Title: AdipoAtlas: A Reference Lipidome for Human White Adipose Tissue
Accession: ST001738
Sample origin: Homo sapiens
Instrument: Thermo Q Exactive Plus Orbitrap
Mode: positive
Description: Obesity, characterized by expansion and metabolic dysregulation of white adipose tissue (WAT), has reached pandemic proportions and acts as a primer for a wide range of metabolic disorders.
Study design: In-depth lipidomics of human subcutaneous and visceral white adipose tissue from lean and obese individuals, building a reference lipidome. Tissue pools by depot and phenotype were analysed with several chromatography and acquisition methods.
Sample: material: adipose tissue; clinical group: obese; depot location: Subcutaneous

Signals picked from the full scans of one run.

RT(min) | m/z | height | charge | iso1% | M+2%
0.43 | 167.129 | 5.4e5 | - | - | -
0.43 | 190.109 | 5.4e5 | - | - | -
0.43 | 176.093 | 3.8e5 | - | - | -
0.43 | 177.113 | 3.6e5 | - | - | -
0.43 | 180.124 | 3.4e5 | - | - | -
0.43 | 194.140 | 3.2e5 | - | - | -
0.43 | 206.140 | 3.1e5 | - | - | -
0.43 | 161.082 | 3.1e5 | - | - | -
0.43 | 204.124 | 3.1e5 | - | - | -
0.43 | 179.093 | 2.7e5 | - | - | -
0.43 | 179.129 | 2.7e5 | - | - | -
0.43 | 231.135 | 2.7e5 | - | - | -
0.43 | 152.118 | 2.6e5 | - | - | -
0.43 | 217.119 | 2.3e5 | - | - | -
0.43 | 155.129 | 2.3e5 | - | - | -
0.43 | 219.135 | 2.2e5 | - | - | -
0.43 | 229.120 | 2.0e5 | - | - | -
0.43 | 233.151 | 1.9e5 | - | - | -
0.43 | 218.140 | 1.9e5 | - | - | -
0.44 | 186.112 | 2.4e5 | - | - | -
0.45 | 214.085 | 2.1e5 | - | - | -
0.46 | 214.084 | 2.3e5 | - | - | -
0.48 | 529.230 | 3.6e5 | 1 | 33 | 20
0.48 | 245.005 | 2.3e5 | - | - | -
0.49 | 210.058 | 8.6e5 | - | - | -
0.49 | 165.048 | 7.0e5 | - | - | -
0.49 | 184.003 | 6.3e5 | - | - | -
0.49 | 243.117 | 5.6e5 | 1 | 21 | -
0.49 | 445.223 | 3.0e5 | 1 | 22 | -
0.49 | 377.197 | 2.9e5 | 1 | 20 | -
0.49 | 269.041 | 2.7e5 | - | - | -
0.49 | 303.289 | 2.6e5 | - | - | -
0.49 | 423.241 | 1.9e5 | - | - | -
0.50 | 201.976 | 9.8e5 | 1 | 5 | 47
0.50 | 444.299 | 9.1e5 | 1 | 25 | -
0.50 | 319.284 | 8.5e5 | 1 | 17 | -
0.50 | 292.284 | 8.5e5 | 1 | 21 | -
0.50 | 202.013 | 4.2e5 | - | - | -
0.50 | 331.958 | 3.3e5 | 1 | 14 | 44
0.50 | 347.316 | 2.2e5 | 1 | 24 | -
0.50 | 416.267 | 2.5e6 | 1 | 20 | 4
0.50 | 336.311 | 2.0e6 | 1 | 20 | -
0.50 | 440.267 | 1.9e6 | 1 | 22 | 5
0.50 | 380.337 | 9.5e5 | 1 | 24 | -
0.50 | 364.342 | 9.3e5 | 1 | 22 | -
0.50 | 233.005 | 8.9e5 | 1 | 8 | 24
0.50 | 488.325 | 8.7e5 | 1 | 23 | -
0.50 | 275.258 | 6.8e5 | 1 | 19 | -
0.50 | 372.241 | 6.6e5 | 1 | 20 | -
0.50 | 408.368 | 4.7e5 | 1 | 25 | -
0.50 | 250.992 | 4.6e5 | - | - | -
0.50 | 355.215 | 4.5e5 | 1 | 24 | -
0.50 | 421.223 | 4.2e5 | 1 | 17 | -
0.50 | 320.316 | 3.7e5 | 1 | 31 | -
0.50 | 237.960 | 3.3e5 | - | - | -
0.50 | 202.973 | 2.6e5 | - | - | -
0.50 | 363.310 | 2.5e5 | 1 | 23 | -
0.51 | 400.273 | 2.9e5 | - | - | -
0.51 | 465.249 | 2.0e5 | 1 | 25 | -
0.51 | 354.239 | 1.9e5 | - | - | -
0.52 | 460.294 | 2.0e6 | 1 | 23 | 3
0.52 | 504.320 | 9.3e5 | - | - | -
0.52 | 169.086 | 4.6e5 | - | - | -
0.52 | 532.352 | 3.9e5 | 1 | 30 | -
0.52 | 230.059 | 3.6e5 | - | - | -
0.53 | 213.033 | 2.3e6 | 1 | 10 | -
0.53 | 492.324 | 7.8e5 | 1 | 27 | -
0.53 | 475.297 | 6.3e5 | 1 | 24 | -
0.53 | 452.395 | 3.2e5 | 1 | 35 | -
0.53 | 243.159 | 2.4e5 | - | - | -
0.55 | 505.324 | 2.3e5 | - | - | -
0.56 | 548.347 | 3.7e5 | - | - | -
0.56 | 835.758 | 2.6e5 | - | - | -
0.56 | 496.421 | 2.3e5 | - | - | -
0.56 | 817.711 | 2.2e5 | - | - | -
0.57 | 923.790 | 6.2e5 | - | - | -
0.57 | 894.755 | 5.4e5 | - | - | -
0.57 | 836.734 | 3.1e5 | - | - | -
0.57 | 920.773 | 3.0e5 | 1 | 52 | -
0.57 | 861.774 | 3.0e5 | - | - | -
0.57 | 886.786 | 2.4e5 | - | - | -
0.57 | 879.742 | 2.2e5 | - | - | -
0.57 | 932.792 | 2.0e5 | - | - | -
0.57 | 918.812 | 3.1e5 | - | - | -
0.57 | 889.769 | 3.0e5 | - | - | -
0.58 | 391.495 | 9.2e5 | - | - | -
0.58 | 462.289 | 7.5e5 | - | - | -
0.58 | 462.540 | 7.0e5 | - | - | -
0.58 | 370.033 | 6.3e5 | - | - | -
0.58 | 370.234 | 5.8e5 | - | - | -
0.58 | 891.785 | 5.2e5 | - | - | -
0.58 | 643.588 | 3.9e5 | - | - | -
0.59 | 1108.846 | 1.5e6 | - | - | -
0.59 | 498.804 | 1.3e6 | - | - | -
0.59 | 425.288 | 1.0e6 | - | - | -
0.59 | 521.657 | 1.0e6 | 3 | 116 | -
0.59 | 433.368 | 5.7e5 | - | - | -
0.60 | 516.442 | 2.7e6 | 1 | 44 | -
0.60 | 423.326 | 2.6e6 | - | - | -
0.60 | 581.399 | 1.3e6 | - | - | -
0.60 | 708.512 | 1.3e6 | 1 | 46 | -
0.60 | 640.393 | 1.1e6 | - | - | -
0.60 | 552.433 | 1.0e6 | - | - | -
0.61 | 447.384 | 1.9e6 | - | - | -
0.61 | 441.788 | 1.8e6 | - | - | -
0.61 | 583.377 | 1.7e6 | - | - | -
0.61 | 409.310 | 1.6e6 | - | - | -
0.61 | 174.957 | 1.6e6 | - | - | -
0.61 | 550.556 | 1.3e6 | - | - | -
0.61 | 716.474 | 1.2e6 | - | - | -
0.61 | 431.247 | 1.0e6 | - | - | -
0.61 | 536.166 | 1.0e6 | - | - | -
0.62 | 649.633 | 2.2e6 | - | - | -
0.62 | 934.640 | 2.1e6 | - | - | -
0.62 | 226.180 | 1.9e6 | - | - | -
0.62 | 510.489 | 1.8e6 | - | - | -
0.62 | 354.337 | 1.7e6 | - | - | -
0.62 | 518.493 | 1.6e6 | - | - | -
0.62 | 622.614 | 1.6e6 | - | - | -
0.62 | 461.273 | 1.6e6 | - | - | -
0.62 | 584.423 | 1.6e6 | - | - | -
0.62 | 466.426 | 1.5e6 | - | - | -
0.62 | 361.222 | 1.5e6 | - | - | -
0.62 | 193.086 | 1.5e6 | - | - | -
0.62 | 630.619 | 1.5e6 | - | - | -
0.62 | 646.516 | 1.3e6 | - | - | -
0.62 | 431.316 | 1.3e6 | - | - | -
0.62 | 477.394 | 1.2e6 | - | - | -
0.62 | 453.326 | 1.2e6 | - | - | -
0.62 | 890.781 | 1.2e6 | - | - | -
0.62 | 725.468 | 1.1e6 | - | - | -
0.62 | 468.441 | 1.1e6 | - | - | -
0.63 | 632.634 | 2.7e6 | 1 | 39 | -
0.63 | 343.154 | 2.6e6 | - | - | -
0.63 | 323.222 | 2.6e6 | - | - | -
0.63 | 766.692 | 2.6e6 | 1 | 44 | -
0.63 | 601.519 | 2.4e6 | 1 | 44 | -
0.63 | 172.116 | 2.4e6 | - | - | -
0.63 | 371.316 | 2.4e6 | - | - | -
0.63 | 372.275 | 2.2e6 | - | - | -
0.63 | 423.347 | 2.0e6 | - | - | -
0.63 | 303.232 | 1.8e6 | - | - | -
0.63 | 862.786 | 1.8e6 | 1 | 70 | -
0.63 | 558.510 | 1.8e6 | - | - | -
0.63 | 273.185 | 1.7e6 | - | - | -
0.63 | 277.128 | 1.7e6 | - | - | -
0.63 | 223.133 | 1.6e6 | - | - | -
0.63 | 598.541 | 1.5e6 | - | - | -
0.63 | 926.817 | 1.4e6 | - | - | -
0.63 | 349.237 | 1.3e6 | - | - | -
0.63 | 522.525 | 1.3e6 | - | - | -
0.63 | 443.352 | 1.3e6 | - | - | -
0.63 | 764.677 | 1.3e6 | - | - | -
0.63 | 834.755 | 1.3e6 | - | - | -
0.63 | 634.650 | 1.3e6 | - | - | -
0.63 | 325.201 | 1.2e6 | - | - | -
0.63 | 461.363 | 1.2e6 | - | - | -
0.63 | 289.253 | 1.2e6 | - | - | -
0.63 | 289.237 | 1.1e6 | - | - | -
0.63 | 738.661 | 1.1e6 | - | - | -
0.63 | 403.306 | 1.0e6 | - | - | -
0.63 | 852.792 | 2.2e6 | - | - | -
0.63 | 305.248 | 2.1e6 | - | - | -
0.63 | 796.740 | 2.0e6 | - | - | -
0.63 | 287.237 | 1.7e6 | - | - | -
0.63 | 617.513 | 1.5e6 | - | - | -
0.63 | 366.373 | 1.4e6 | - | - | -
0.63 | 526.362 | 1.4e6 | - | - | -
0.63 | 583.415 | 1.4e6 | - | - | -
0.63 | 400.306 | 1.2e6 | - | - | -
0.63 | 267.159 | 1.2e6 | - | - | -
0.63 | 580.494 | 1.1e6 | - | - | -
0.63 | 564.536 | 1.1e6 | - | - | -
0.63 | 466.388 | 1.0e6 | - | - | -
0.63 | 360.181 | 1.0e6 | - | - | -
0.63 | 650.645 | 8.3e5 | - | - | -
0.64 | 674.463 | 2.5e6 | - | - | -
0.64 | 419.315 | 2.4e6 | - | - | -
0.64 | 197.038 | 2.4e6 | - | - | -
0.64 | 277.180 | 2.3e6 | - | - | -
0.64 | 523.473 | 2.0e6 | - | - | -
0.64 | 606.544 | 2.0e6 | - | - | -
0.64 | 586.542 | 1.9e6 | - | - | -
0.64 | 658.541 | 1.9e6 | - | - | -
0.64 | 354.300 | 1.9e6 | - | - | -
0.64 | 547.473 | 1.8e6 | - | - | -
0.64 | 311.258 | 1.8e6 | - | - | -
0.64 | 264.254 | 1.6e6 | - | - | -
0.64 | 383.331 | 1.5e6 | - | - | -
0.64 | 285.243 | 1.4e6 | - | - | -
0.64 | 179.107 | 1.3e6 | - | - | -
0.64 | 307.263 | 1.2e6 | - | - | -
0.64 | 805.707 | 1.1e6 | - | - | -
0.64 | 332.280 | 1.1e6 | - | - | -
0.64 | 271.206 | 1.1e6 | - | - | -
0.65 | 235.174 | 2.7e6 | - | - | -
0.65 | 225.069 | 2.5e6 | - | - | -
0.65 | 284.295 | 2.4e6 | - | - | -
0.65 | 614.563 | 2.4e6 | - | - | -
0.65 | 604.538 | 2.1e6 | - | - | -
0.65 | 521.457 | 2.0e6 | - | - | -
0.65 | 337.274 | 1.9e6 | - | - | -
0.65 | 554.478 | 1.7e6 | - | - | -
0.65 | 640.589 | 1.7e6 | - | - | -
0.65 | 251.164 | 1.6e6 | - | - | -
0.65 | 191.180 | 1.5e6 | - | - | -
0.65 | 897.774 | 1.5e6 | - | - | -
0.65 | 836.771 | 1.4e6 | - | - | -
0.65 | 551.504 | 1.4e6 | - | - | -
0.65 | 256.264 | 1.4e6 | - | - | -
0.65 | 344.243 | 1.3e6 | - | - | -
0.65 | 443.334 | 1.3e6 | - | - | -
0.65 | 226.123 | 1.3e6 | - | - | -
0.65 | 153.091 | 1.2e6 | - | - | -
0.65 | 331.002 | 1.1e6 | - | - | -
0.65 | 321.243 | 1.0e6 | - | - | -
0.65 | 270.279 | 8.1e5 | - | - | -
0.66 | 227.201 | 2.6e6 | - | - | -
0.66 | 473.265 | 2.5e6 | - | - | -
0.66 | 662.573 | 2.4e6 | - | - | -
0.66 | 924.802 | 2.4e6 | 1 | 74 | -
0.66 | 578.587 | 2.3e6 | - | - | -
0.66 | 443.298 | 2.2e6 | - | - | -
0.66 | 664.661 | 2.1e6 | - | - | -
0.66 | 292.285 | 2.0e6 | - | - | -
0.66 | 249.185 | 1.9e6 | - | - | -
0.66 | 289.216 | 1.9e6 | - | - | -
0.66 | 871.758 | 1.8e6 | - | - | -
0.66 | 647.617 | 1.8e6 | - | - | -
0.66 | 428.366 | 1.8e6 | - | - | -
0.66 | 860.770 | 1.8e6 | - | - | -
0.66 | 867.526 | 1.7e6 | - | - | -
0.66 | 592.406 | 1.6e6 | - | - | -
0.66 | 460.254 | 1.6e6 | - | - | -
0.66 | 615.497 | 1.5e6 | - | - | -
0.66 | 273.221 | 1.5e6 | - | - | -
0.66 | 634.614 | 1.5e6 | - | - | -
0.66 | 377.290 | 1.5e6 | - | - | -
0.66 | 487.324 | 1.4e6 | - | - | -
0.66 | 223.169 | 1.4e6 | - | - | -
0.66 | 179.027 | 1.4e6 | - | - | -
0.66 | 922.787 | 1.3e6 | - | - | -
0.66 | 888.802 | 1.3e6 | - | - | -
0.66 | 399.308 | 1.3e6 | - | - | -
0.66 | 340.285 | 1.3e6 | - | - | -
0.66 | 255.232 | 1.2e6 | - | - | -
0.66 | 213.149 | 1.1e6 | - | - | -
0.66 | 291.232 | 1.1e6 | - | - | -
0.66 | 312.253 | 1.0e6 | - | - | -
0.66 | 531.275 | 9.4e5 | - | - | -
0.67 | 312.326 | 2.1e6 | - | - | -
0.67 | 256.227 | 2.1e6 | - | - | -
0.67 | 155.107 | 1.9e6 | - | - | -
0.67 | 225.196 | 1.8e6 | - | - | -
0.67 | 269.248 | 1.7e6 | - | - | -
0.67 | 235.170 | 1.7e6 | - | - | -
0.67 | 225.149 | 1.7e6 | - | - | -
0.67 | 211.054 | 1.6e6 | - | - | -
0.67 | 395.320 | 1.3e6 | - | - | -
0.67 | 227.128 | 1.2e6 | - | - | -
0.67 | 207.138 | 1.2e6 | - | - | -
0.67 | 269.175 | 1.1e6 | - | - | -
0.67 | 334.311 | 9.8e5 | - | - | -
0.68 | 340.349 | 2.7e6 | - | - | -
0.68 | 404.350 | 2.3e6 | - | - | -
0.68 | 281.138 | 2.2e6 | - | - | -
0.68 | 239.128 | 2.1e6 | - | - | -
0.68 | 249.206 | 1.9e6 | - | - | -
0.68 | 363.310 | 1.8e6 | - | - | -
0.68 | 237.149 | 1.7e6 | - | - | -
0.68 | 261.243 | 1.5e6 | - | - | -
0.68 | 507.330 | 1.5e6 | - | - | -
0.68 | 239.164 | 1.5e6 | - | - | -
0.68 | 301.216 | 1.4e6 | - | - | -
0.68 | 253.144 | 1.4e6 | - | - | -
0.68 | 340.358 | 1.3e6 | - | - | -
0.68 | 293.196 | 1.3e6 | - | - | -
0.68 | 197.154 | 1.2e6 | - | - | -
0.68 | 233.211 | 1.1e6 | - | - | -
0.68 | 205.122 | 1.1e6 | - | - | -
0.68 | 337.314 | 1.1e6 | - | - | -
0.69 | 244.191 | 2.6e6 | - | - | -
0.69 | 193.159 | 2.5e6 | - | - | -
0.69 | 330.264 | 2.4e6 | - | - | -
0.69 | 305.269 | 2.3e6 | - | - | -
0.69 | 172.097 | 2.3e6 | - | - | -
0.69 | 377.326 | 2.3e6 | - | - | -
0.69 | 370.295 | 2.2e6 | - | - | -
0.69 | 378.321 | 2.1e6 | - | - | -
0.69 | 425.288 | 2.0e6 | - | - | -
0.69 | 399.272 | 1.8e6 | - | - | -
0.69 | 280.264 | 1.8e6 | - | - | -
0.69 | 155.047 | 1.7e6 | - | - | -
0.69 | 253.180 | 1.6e6 | - | - | -
0.69 | 229.144 | 1.6e6 | - | - | -
0.69 | 175.148 | 1.5e6 | - | - | -
0.69 | 296.259 | 1.4e6 | - | - | -
0.69 | 322.259 | 1.4e6 | - | - | -
0.69 | 255.196 | 1.3e6 | - | - | -
0.69 | 862.610 | 1.2e6 | - | - | -
0.69 | 490.216 | 1.2e6 | - | - | -
0.69 | 206.079 | 1.2e6 | - | - | -
0.69 | 322.238 | 1.2e6 | - | - | -
0.69 | 464.358 | 1.0e6 | - | - | -
0.69 | 185.117 | 9.5e5 | - | - | -
0.69 | 271.063 | 1.9e6 | - | - | -
0.69 | 309.227 | 1.9e6 | - | - | -
0.69 | 436.296 | 1.8e6 | - | - | -
0.69 | 227.212 | 1.8e6 | - | - | -
0.69 | 459.351 | 1.8e6 | - | - | -
0.69 | 151.112 | 1.7e6 | - | - | -
0.69 | 181.122 | 1.6e6 | - | - | -
0.69 | 521.336 | 1.5e6 | - | - | -
0.69 | 333.264 | 1.5e6 | - | - | -
0.69 | 376.306 | 1.4e6 | - | - | -
0.69 | 197.117 | 1.3e6 | - | - | -
0.69 | 463.303 | 1.1e6 | - | - | -
0.69 | 230.175 | 9.1e5 | - | - | -
0.70 | 251.149 | 2.0e6 | - | - | -
0.70 | 360.238 | 1.9e6 | - | - | -
0.70 | 358.259 | 1.9e6 | - | - | -
0.70 | 450.379 | 1.6e6 | - | - | -
0.70 | 364.342 | 1.6e6 | - | - | -
0.70 | 381.341 | 1.5e6 | - | - | -
0.70 | 279.217 | 1.3e6 | - | - | -
0.70 | 453.167 | 1.2e6 | - | - | -
0.70 | 289.237 | 1.2e6 | - | - | -
0.70 | 206.077 | 1.1e6 | - | - | -
0.70 | 209.117 | 1.1e6 | - | - | -
0.70 | 349.295 | 1.0e6 | - | - | -
0.70 | 210.059 | 9.9e5 | - | - | -
0.70 | 263.121 | 9.0e5 | - | - | -
0.71 | 352.306 | 2.6e6 | - | - | -
0.71 | 179.092 | 2.5e6 | - | - | -
0.71 | 252.217 | 2.4e6 | - | - | -
0.71 | 322.295 | 2.2e6 | - | - | -
0.71 | 675.676 | 1.8e6 | - | - | -
0.71 | 238.099 | 1.6e6 | - | - | -
0.71 | 195.138 | 1.3e6 | - | - | -
0.71 | 237.133 | 1.1e6 | - | - | -
0.71 | 583.879 | 1.0e6 | - | - | -
0.72 | 408.369 | 2.6e6 | - | - | -
0.72 | 441.788 | 1.9e6 | - | - | -
0.72 | 494.405 | 1.4e6 | - | - | -
0.72 | 196.118 | 1.3e6 | - | - | -
0.73 | 395.356 | 2.0e6 | - | - | -
0.73 | 249.106 | 7.9e5 | - | - | -
0.74 | 225.160 | 1.1e6 | - | - | -
0.74 | 252.189 | 1.0e6 | - | - | -
0.75 | 431.379 | 2.1e6 | - | - | -
0.75 | 300.199 | 1.5e6 | - | - | -
0.75 | 244.206 | 1.4e6 | - | - | -
0.75 | 726.495 | 1.2e6 | - | - | -
0.75 | 444.332 | 8.2e5 | - | - | -
0.75 | 350.305 | 7.5e5 | - | - | -
0.76 | 221.074 | 2.5e6 | - | - | -
0.76 | 488.358 | 2.1e6 | - | - | -
0.76 | 362.226 | 1.9e6 | - | - | -
0.76 | 429.319 | 1.5e6 | - | - | -
0.76 | 445.971 | 1.3e6 | - | - | -
0.76 | 244.227 | 1.3e6 | - | - | -
0.76 | 250.178 | 1.2e6 | - | - | -
0.76 | 509.468 | 1.2e6 | - | - | -
0.76 | 268.212 | 1.2e6 | - | - | -
0.76 | 538.432 | 1.1e6 | - | - | -
0.76 | 516.390 | 8.5e5 | - | - | -
0.76 | 272.258 | 8.0e5 | - | - | -
0.76 | 358.295 | 7.7e5 | - | - | -
0.76 | 232.170 | 6.8e5 | - | - | -
0.76 | 388.242 | 5.7e5 | - | - | -
0.76 | 384.772 | 2.3e6 | - | - | -
0.76 | 180.059 | 1.9e6 | - | - | -
0.76 | 273.167 | 1.9e6 | - | - | -
0.76 | 193.097 | 1.8e6 | - | - | -
0.76 | 351.243 | 1.7e6 | - | - | -
0.76 | 209.074 | 1.5e6 | - | - | -
0.76 | 316.285 | 1.2e6 | - | - | -
0.76 | 310.235 | 1.0e6 | - | - | -
0.76 | 294.279 | 9.9e5 | - | - | -
0.76 | 194.154 | 9.6e5 | - | - | -
0.76 | 184.170 | 8.1e5 | - | - | -
0.76 | 237.170 | 8.0e5 | - | - | -
0.77 | 216.113 | 2.6e6 | - | - | -
0.77 | 200.165 | 8.0e5 | - | - | -
0.77 | 208.170 | 5.8e5 | - | - | -
0.77 | 324.217 | 5.5e5 | - | - | -
0.78 | 288.253 | 2.3e6 | - | - | -
0.78 | 295.175 | 2.3e6 | - | - | -
0.78 | 610.416 | 8.9e5 | - | - | -
0.78 | 473.345 | 6.6e5 | - | - | -
0.78 | 179.143 | 6.2e5 | - | - | -
0.79 | 532.385 | 2.5e6 | - | - | -
0.79 | 554.427 | 2.4e6 | - | - | -
0.79 | 317.157 | 2.2e6 | - | - | -
0.79 | 226.165 | 1.7e6 | - | - | -
0.79 | 437.374 | 1.6e6 | - | - | -
0.79 | 560.416 | 1.6e6 | - | - | -
0.79 | 445.636 | 1.4e6 | - | - | -
0.79 | 231.120 | 1.3e6 | - | - | -
0.79 | 328.285 | 1.2e6 | - | - | -
